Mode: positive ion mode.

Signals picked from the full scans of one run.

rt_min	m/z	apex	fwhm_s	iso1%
15.73	796.540	1.7e2	14	-
15.75	637.262	1.0e3	6	40
15.77	787.493	3.3e2	5	51
15.77	585.446	2.9e2	6	42
15.81	812.532	4.2e2	11	79
15.81	811.495	1.7e2	7	-
15.81	718.431	1.4e2	6	63
15.82	829.499	4.3e3	6	46
15.82	529.383	1.2e3	5	37
15.82	845.479	7.2e2	7	48
15.82	609.446	6.3e2	6	46
15.82	743.431	4.2e2	6	52
15.82	803.453	3.8e2	6	58
15.82	541.384	2.4e2	5	41
15.82	753.475	2.1e2	5	60
15.82	723.389	1.6e2	7	48
15.82	759.436	1.6e2	7	50
15.82	335.256	1.5e2	7	27
15.82	745.450	1.5e2	7	62
15.83	824.543	4.1e3	6	50
15.83	771.499	7.2e2	5	47
15.83	627.456	5.9e2	7	43
15.83	852.578	5.8e2	5	49
15.83	798.493	3.9e2	6	-
15.83	789.510	3.7e2	6	48
15.83	838.557	3.0e2	4	48
15.83	691.433	2.8e2	6	47
15.83	758.446	2.4e2	7	-
15.83	907.582	2.3e2	5	55
15.83	649.393	2.1e2	6	41
15.83	763.431	2.1e2	7	56
15.83	752.446	1.8e2	5	-
15.83	868.571	1.7e2	6	54
15.83	850.561	1.5e2	6	57
15.84	673.427	3.8e2	6	47
15.84	913.418	1.4e2	6	57
15.85	757.401	1.9e2	6	-
15.86	828.497	2.1e2	5	-
15.89	822.533	1.9e2	3	50
15.90	785.476	3.4e2	6	55
15.90	583.426	2.5e2	5	47
15.93	285.296	2.5e2	7	-
15.93	755.503	1.6e2	7	60
15.93	669.258	1.4e2	5	-
15.94	611.461	1.5e3	6	49
15.94	813.508	1.1e3	6	48
15.94	284.288	9.7e2	7	-
15.94	637.263	4.3e2	4	42
15.94	808.551	2.4e2	6	57
15.95	773.515	5.1e2	6	49
15.95	637.270	4.3e2	7	42
15.97	600.412	5.3e2	5	-
15.97	599.406	2.8e2	5	-
15.97	616.407	1.3e2	5	-
15.97	617.416	4.5e2	5	40
15.97	601.424	3.7e2	6	31
15.97	181.120	2.1e2	5	18
15.97	317.207	1.8e2	6	-
15.97	615.409	1.7e2	3	-
15.97	633.411	1.7e2	7	43
15.98	623.280	1.3e3	6	40
15.98	383.253	1.6e2	6	30
15.99	932.625	4.1e2	13	59
16.00	937.581	5.9e2	14	56
16.00	591.493	4.5e2	13	40
16.00	817.503	2.2e2	5	51
16.01	310.301	1.3e3	5	-
16.01	622.274	4.0e2	10	-
16.01	311.310	3.9e2	7	13
16.04	609.447	8.7e2	5	42
16.04	627.458	2.8e2	5	46
16.04	789.510	2.0e2	5	49
16.05	811.491	1.1e3	5	51
16.05	806.535	3.0e2	5	59
16.05	827.471	1.8e2	5	-
16.13	149.931	3.1e2	69	3
16.13	843.517	3.5e2	4	47
16.13	838.564	2.7e2	4	50
16.19	780.549	3.4e2	11	54
16.19	147.931	3.0e2	71	-
16.24	101.069	4.9e2	58	-
16.26	629.274	3.1e2	5	35
16.27	637.267	1.4e2	11	-
16.29	656.280	4.5e2	10	-
16.29	1235.550	1.9e2	4	71
16.30	608.256	1.3e4	6	-
16.30	1217.575	1.5e2	7	-
16.30	609.296	6.2e3	7	-
16.30	609.007	5.5e3	6	-
16.30	607.024	7.3e2	5	-
16.31	673.284	5.2e2	8	37
16.31	641.294	3.1e2	8	33
16.31	671.271	2.5e2	11	-
16.31	605.624	1.6e2	5	-
16.31	694.287	1.5e2	9	-
16.32	608.026	1.0e4	4	-
16.32	607.856	9.9e3	5	7
16.32	1213.563	7.5e3	6	74
16.32	606.268	7.4e3	7	-
16.32	623.283	1.1e3	8	32
16.32	606.842	9.5e2	6	-
16.32	1212.562	2.3e2	6	-
16.33	622.278	7.1e2	7	-
16.33	651.279	6.4e2	8	37
16.33	606.503	3.7e2	3	-
16.33	689.280	2.7e2	8	43
16.34	621.272	4.0e2	9	-
16.34	638.274	2.5e2	10	-
16.34	672.278	1.6e2	8	-
16.35	639.277	1.3e3	9	38
16.35	655.272	1.2e3	9	-
16.35	657.288	3.1e2	9	-
16.38	567.437	1.6e2	5	30
16.39	585.445	1.7e3	5	46
16.39	926.576	7.1e2	5	51
16.39	605.271	6.3e2	9	-
16.40	931.534	4.6e2	6	53
16.40	780.552	1.4e2	9	-
16.43	147.931	3.2e2	36	-
16.60	345.241	3.9e2	8	24
16.67	392.284	5.0e2	4	-
16.67	279.155	1.7e2	4	-
16.67	377.215	1.6e2	6	25
16.68	391.276	1.6e3	5	-
16.68	149.022	3.1e2	5	11
16.70	371.309	9.4e2	5	26
16.84	149.931	2.8e2	37	-
16.95	856.404	1.4e2	10	31
16.95	854.401	1.6e2	9	-
16.96	792.557	3.7e2	6	47
16.96	790.542	3.3e2	6	50
16.97	585.439	5.2e3	7	43
16.97	567.436	6.4e2	6	36
16.97	307.222	5.9e2	6	21
16.97	335.254	5.7e2	7	24
16.99	568.438	2.5e2	6	28
17.01	855.398	3.5e2	8	43
17.01	853.397	3.2e2	7	-
17.01	788.523	1.5e2	6	53
17.02	338.333	1.6e3	4	-
17.02	339.342	4.7e2	5	-
17.02	785.455	2.2e2	5	48
17.03	764.524	1.8e3	5	46
17.03	769.483	5.0e2	9	43
17.03	541.386	1.4e2	9	47
17.04	738.472	2.0e2	4	35
17.08	606.281	2.3e2	8	-
17.16	101.067	6.3e2	38	-
17.17	557.599	4.7e2	3	36
17.17	575.607	3.2e2	4	42
17.17	558.597	1.9e2	3	-
17.17	954.609	6.7e2	20	59
17.18	959.566	2.1e2	15	62
17.19	613.477	1.1e3	15	46
17.22	517.295	1.4e2	12	-
17.25	606.279	1.4e2	18	-
17.35	147.931	3.5e2	47	-
17.42	149.930	3.3e2	47	-
17.45	766.541	8.9e2	3	48
17.45	771.500	2.0e2	3	47
17.45	569.441	1.6e2	3	-
17.45	587.461	1.1e3	4	39
17.50	820.590	1.6e2	3	60
17.50	569.417	1.5e2	4	-
17.50	613.475	2.8e3	4	43
17.50	797.514	2.9e2	4	49
17.50	883.427	2.6e2	4	50
17.50	881.428	2.2e2	4	52
17.50	595.468	2.2e2	3	58
17.50	813.487	1.4e2	5	55
17.51	792.556	1.2e3	5	52
17.51	335.253	4.5e2	6	25
17.51	766.512	1.7e2	5	-
17.59	102.126	4.2e2	5	13
17.60	144.982	2.3e2	11	9
17.60	103.957	1.6e2	13	-
17.73	429.369	1.7e2	5	38
17.80	933.517	7.2e2	2	60
17.80	754.538	5.8e2	3	50
17.80	893.482	5.4e2	2	47
17.81	959.561	5.4e3	2	54
17.81	975.536	1.2e3	2	56
17.81	780.549	1.1e3	2	50
17.81	186.979	8.0e2	4	-
17.81	613.479	6.4e2	4	40
17.81	732.560	6.1e2	3	48
17.81	142.991	5.9e2	3	-
17.81	954.599	3.2e2	3	-
17.81	966.039	2.9e2	2	108
17.81	116.959	2.7e2	3	-
17.81	570.506	2.5e2	2	-
17.81	967.525	2.0e2	3	-
17.81	185.991	1.6e2	3	-
17.82	497.245	1.2e3	3	61
17.82	100.507	1.2e3	6	-
17.82	111.016	9.8e2	4	-
17.82	498.246	8.7e2	3	53
17.82	250.861	7.7e2	2	-
17.82	139.987	6.8e2	4	-
17.82	293.883	6.8e2	2	-
